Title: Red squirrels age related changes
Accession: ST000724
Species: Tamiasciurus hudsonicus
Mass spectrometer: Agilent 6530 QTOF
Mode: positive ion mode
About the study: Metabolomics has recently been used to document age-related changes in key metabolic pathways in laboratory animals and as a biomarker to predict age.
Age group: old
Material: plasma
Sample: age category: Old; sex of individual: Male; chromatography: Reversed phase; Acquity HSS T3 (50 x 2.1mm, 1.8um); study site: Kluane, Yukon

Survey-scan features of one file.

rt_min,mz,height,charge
13.92,185.117,1.2e4,1
13.92,409.185,9.7e3,1
13.93,193.159,5.2e3,-
13.93,203.129,5.1e3,1
13.98,472.257,3.0e3,2
14.01,184.993,4.1e3,-
14.01,533.236,2.9e3,1
14.02,377.231,6.5e3,1
14.02,611.329,8.7e3,2
14.02,461.256,7.8e3,1
14.02,608.846,5.4e3,2
14.03,479.265,1.8e4,1
14.03,537.268,1.8e4,1
14.03,285.222,4.9e3,1
14.03,553.238,4.2e3,1
14.03,443.241,2.8e3,-
14.04,267.210,4.2e3,-
14.04,447.173,3.8e3,1
14.04,488.198,2.9e3,1
14.04,221.599,2.8e3,2
14.05,495.260,5.0e3,1
14.05,303.232,4.9e3,1
14.05,725.427,4.8e3,1
14.05,511.789,4.4e3,1
14.05,504.170,4.0e3,1
14.06,514.268,5.6e3,2
14.06,303.230,4.8e3,1
14.06,589.334,3.2e3,-
14.07,281.141,3.3e3,1
14.07,191.106,4.1e3,-
14.08,713.298,8.0e3,1
14.08,209.118,5.5e3,-
14.10,253.142,1.3e4,1
14.10,237.127,3.8e3,-
14.11,213.148,4.5e3,-
14.12,409.183,5.1e3,-
14.12,367.206,3.6e3,-
14.12,337.238,9.7e3,1
14.12,711.284,8.7e3,1
14.12,409.187,4.6e3,-
14.13,441.228,1.7e4,1
14.13,265.195,6.8e3,1
14.13,258.102,4.1e3,2
14.13,302.231,3.8e3,-
14.13,291.124,3.4e3,-
14.14,513.273,6.0e3,-
14.14,301.216,4.6e3,-
14.14,512.286,4.3e3,-
14.14,171.119,3.4e3,1
14.14,611.839,3.4e3,1
14.14,347.167,3.3e3,-
14.15,533.225,5.0e3,1
14.16,455.225,4.4e3,1
14.17,139.965,3.2e3,-
14.21,429.889,3.6e3,-
14.21,611.851,3.2e3,-
14.22,630.858,6.7e3,1
14.22,633.346,1.0e4,2
14.23,428.230,2.8e3,-
14.25,322.169,8.8e3,-
14.26,631.359,3.9e3,1
14.31,149.132,8.7e3,1
14.31,167.142,5.5e3,1
14.31,378.214,4.9e3,1
14.31,611.342,4.0e3,-
14.32,536.286,4.0e3,2
14.32,200.070,3.1e3,-
14.32,533.800,2.9e3,2
14.32,293.138,5.4e3,-
14.33,241.142,9.5e3,1
14.33,673.308,3.3e3,1
14.34,187.134,3.2e3,-
14.35,155.108,3.8e3,-
14.35,197.118,3.7e3,-
14.36,249.110,1.3e4,1
14.36,209.118,9.9e3,1
14.36,237.112,9.8e3,1
14.36,367.144,6.6e3,-
14.36,223.131,4.2e3,-
14.36,169.122,2.9e3,-
14.37,252.158,8.7e3,-
14.37,230.175,5.7e3,-
14.37,212.164,5.1e3,-
14.38,497.276,4.9e3,1
14.38,461.253,3.5e3,1
14.38,231.142,1.7e4,1
14.38,713.300,1.5e4,1
14.38,479.265,9.2e3,1
14.38,345.206,3.3e3,-
14.39,303.232,5.5e3,1
14.39,321.241,4.9e3,1
14.42,211.132,2.7e3,-
14.45,181.086,9.8e3,1
14.45,652.872,7.2e3,2
14.45,444.564,5.4e3,3
14.45,442.908,4.0e3,3
14.46,655.354,1.1e4,2
14.47,163.111,1.1e4,1
14.47,674.881,2.7e3,-
14.49,197.115,3.3e3,-
14.49,517.243,2.8e3,1
14.51,216.102,3.7e3,-
14.51,305.248,3.1e3,1
14.54,247.095,4.1e3,-
14.54,225.115,3.9e3,-
14.55,107.029,3.1e3,-
14.57,535.252,4.4e3,-
14.58,172.977,1.2e4,-
14.60,379.213,8.9e3,1
14.60,401.196,2.9e3,1
14.61,349.203,3.2e3,-
14.62,143.963,5.7e3,-
14.63,457.233,3.5e3,-
14.63,677.370,1.1e4,2
14.63,457.584,6.9e3,3
14.63,655.877,4.7e3,-
14.63,551.244,4.1e3,1
14.64,459.240,8.8e3,3
14.64,335.221,3.3e3,1
14.64,245.081,2.8e3,-
14.65,674.884,7.6e3,2
14.66,214.180,5.2e3,-
14.66,678.375,3.2e3,-
14.67,253.142,1.7e4,1
14.67,268.189,4.9e3,-
14.69,402.284,2.8e3,-
14.73,261.111,1.8e4,-
14.74,221.122,4.3e3,-
14.77,678.389,2.8e3,-
14.79,677.885,5.5e3,-
14.79,551.245,4.3e3,1
14.81,337.237,5.6e3,1
14.81,335.221,4.0e3,1
14.82,472.595,5.6e3,1
14.82,205.088,3.0e3,-
14.82,224.108,2.9e3,-
14.83,223.098,1.5e4,-
14.83,191.164,7.9e3,-
14.83,696.897,7.8e3,2
14.83,474.248,7.0e3,3
14.83,115.112,3.6e3,-
14.83,471.909,3.4e3,-
14.83,59.050,5.1e3,-
14.84,699.386,1.1e4,2
14.84,472.259,9.1e3,1
14.85,412.269,5.6e3,1
14.85,347.228,4.4e3,1
14.85,279.159,3.7e3,1
14.85,373.199,3.2e3,1
14.86,535.252,1.4e4,1
14.86,473.915,8.8e3,-
14.86,216.196,6.9e3,1
14.86,495.257,5.1e3,1
14.87,301.217,1.6e4,1
14.87,319.227,1.1e4,1
14.87,238.178,4.8e3,-
14.87,472.929,3.2e3,-
14.88,402.285,6.8e3,1
14.88,549.233,6.3e3,1
14.88,333.207,4.4e3,1
14.88,493.242,3.8e3,-
14.88,221.118,3.3e3,-
14.99,481.271,2.8e3,-
15.00,488.924,8.9e3,-
15.00,721.900,7.0e3,2
15.01,718.911,6.3e3,2
15.01,486.585,4.1e3,-
15.01,473.921,3.3e3,-
15.02,509.246,3.8e3,-
15.03,486.935,1.1e4,3
15.03,721.400,9.9e3,1
15.03,489.258,4.6e3,-
15.03,277.142,3.5e3,-
15.03,488.590,1.1e4,-
15.03,221.116,7.8e3,1
15.03,411.200,4.8e3,1
15.04,209.118,1.1e4,1
15.04,267.206,6.8e3,1
15.04,195.169,3.1e3,-
15.05,301.216,1.1e4,1
15.05,535.253,1.1e4,1
15.05,249.111,9.5e3,1
15.07,337.237,4.1e3,1
15.07,235.133,3.0e3,-
15.10,199.134,1.4e4,1
15.10,217.144,3.2e3,-
15.13,250.142,4.6e3,-
15.14,228.160,9.1e3,1
15.14,193.158,7.2e3,-
15.14,175.148,4.6e3,1
15.15,515.285,1.3e4,-
15.15,537.266,1.1e4,1
15.15,303.231,5.3e3,1
15.15,363.216,3.8e3,1
15.15,499.959,3.5e3,-
15.16,223.098,1.0e4,-
15.16,321.242,9.4e3,1
15.16,516.286,7.9e3,-
15.16,149.018,3.9e3,-
15.17,503.266,1.2e4,3
